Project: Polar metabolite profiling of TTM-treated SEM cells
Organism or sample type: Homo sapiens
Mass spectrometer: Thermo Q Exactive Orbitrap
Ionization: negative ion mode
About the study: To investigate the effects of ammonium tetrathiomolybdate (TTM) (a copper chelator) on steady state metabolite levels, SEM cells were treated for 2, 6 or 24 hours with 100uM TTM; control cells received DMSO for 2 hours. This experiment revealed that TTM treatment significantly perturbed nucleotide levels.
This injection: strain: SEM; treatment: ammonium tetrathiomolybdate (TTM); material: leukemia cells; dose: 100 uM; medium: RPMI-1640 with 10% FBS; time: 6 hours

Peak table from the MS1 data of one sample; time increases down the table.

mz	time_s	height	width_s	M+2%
966.010	1113	3.2e5	11	-
646.788	1113	3.1e5	21	-
690.277	1113	2.9e5	14	-
91.637	1113	2.5e5	21	-
222.926	1113	2.1e5	22	-
484.849	1114	2.2e6	20	-
375.922	1114	7.1e5	20	-
82.975	1114	5.8e5	17	-
666.280	1114	5.7e5	17	-
970.683	1114	5.2e5	14	-
102.990	1114	3.8e5	25	-
878.210	1114	2.6e5	21	-
551.323	1114	2.6e5	8	-
266.928	1114	2.4e5	30	-
252.979	1114	2.0e5	22	-
652.789	1116	3.4e6	20	17
309.950	1116	2.8e6	22	-
685.777	1116	2.7e6	18	-
362.890	1116	2.7e6	22	-
203.986	1116	2.6e6	26	-
310.934	1116	2.1e6	24	-
368.383	1116	2.0e6	18	-
758.756	1116	1.8e6	17	13
293.919	1116	1.8e6	23	-
187.955	1116	1.7e6	25	-
449.860	1116	1.6e6	21	-
489.852	1116	1.4e6	17	-
359.891	1116	1.3e6	22	-
399.883	1116	1.1e6	17	-
897.705	1116	1.0e6	17	-
480.852	1116	1.0e6	20	-
383.888	1116	1.0e6	22	-
877.710	1116	9.8e5	24	-
164.978	1116	8.8e5	30	-
163.994	1116	7.9e5	22	-
555.825	1116	6.8e5	18	-
772.247	1116	5.4e5	11	-
156.955	1116	4.9e5	24	-
147.962	1116	3.4e5	30	-
91.639	1116	3.4e5	17	-
983.672	1116	3.3e5	30	-
588.834	1116	3.0e5	21	-
411.883	1116	3.0e5	21	-
505.847	1116	2.7e5	10	-
124.983	1116	2.6e5	25	-
692.782	1116	2.5e5	20	-
79.865	1116	2.2e5	22	-
237.931	1117	3.4e6	22	-
665.779	1117	3.3e6	17	-
632.793	1117	3.2e6	17	-
270.942	1117	2.9e6	25	-
296.919	1117	2.9e6	23	-
348.387	1117	2.2e6	18	-
376.906	1117	1.8e6	23	-
416.898	1117	1.6e6	21	-
908.708	1117	1.5e6	17	-
211.952	1117	1.3e6	26	-
253.926	1117	1.2e6	23	-
227.947	1117	1.2e6	24	-
468.854	1117	1.2e6	22	-
162.954	1117	1.1e6	28	-
232.924	1117	8.0e5	25	-
864.720	1117	7.1e5	18	-
613.299	1117	6.1e5	15	-
180.960	1117	4.8e5	14	-
356.903	1117	4.0e5	20	-
595.817	1117	3.8e5	22	-
389.876	1117	3.8e5	10	-
825.227	1117	3.7e5	15	-
416.946	1117	3.7e5	9	-
225.968	1117	3.2e5	16	-
580.312	1117	2.9e5	13	-
138.015	1117	2.8e5	17	-
138.999	1117	2.5e5	21	-
710.272	1117	2.4e5	18	-
318.951	1117	2.2e5	23	-
683.441	1117	2.2e5	21	-
453.849	1118	1.6e6	20	-
482.870	1118	1.1e6	22	-
84.990	1118	9.0e5	30	-
182.988	1118	6.3e5	23	-
465.855	1118	5.9e5	21	-
199.955	1118	5.1e5	22	-
560.315	1118	4.7e5	21	-
185.976	1118	3.8e5	26	-
99.006	1118	3.6e5	20	-
767.415	1118	2.7e5	11	-
527.328	1118	2.5e5	13	-
372.893	1118	2.5e5	17	-
246.897	1118	2.3e5	26	-
813.734	1118	2.2e5	9	-
286.890	1118	2.1e5	22	-
931.190	1118	2.1e5	16	-
174.954	1118	2.0e5	14	-
789.405	1119	5.4e5	21	-
168.961	1119	5.2e5	14	-
182.004	1119	5.2e5	24	-
378.885	1119	4.5e5	23	-
244.962	1119	3.8e5	25	-
226.017	1119	3.0e5	45	-
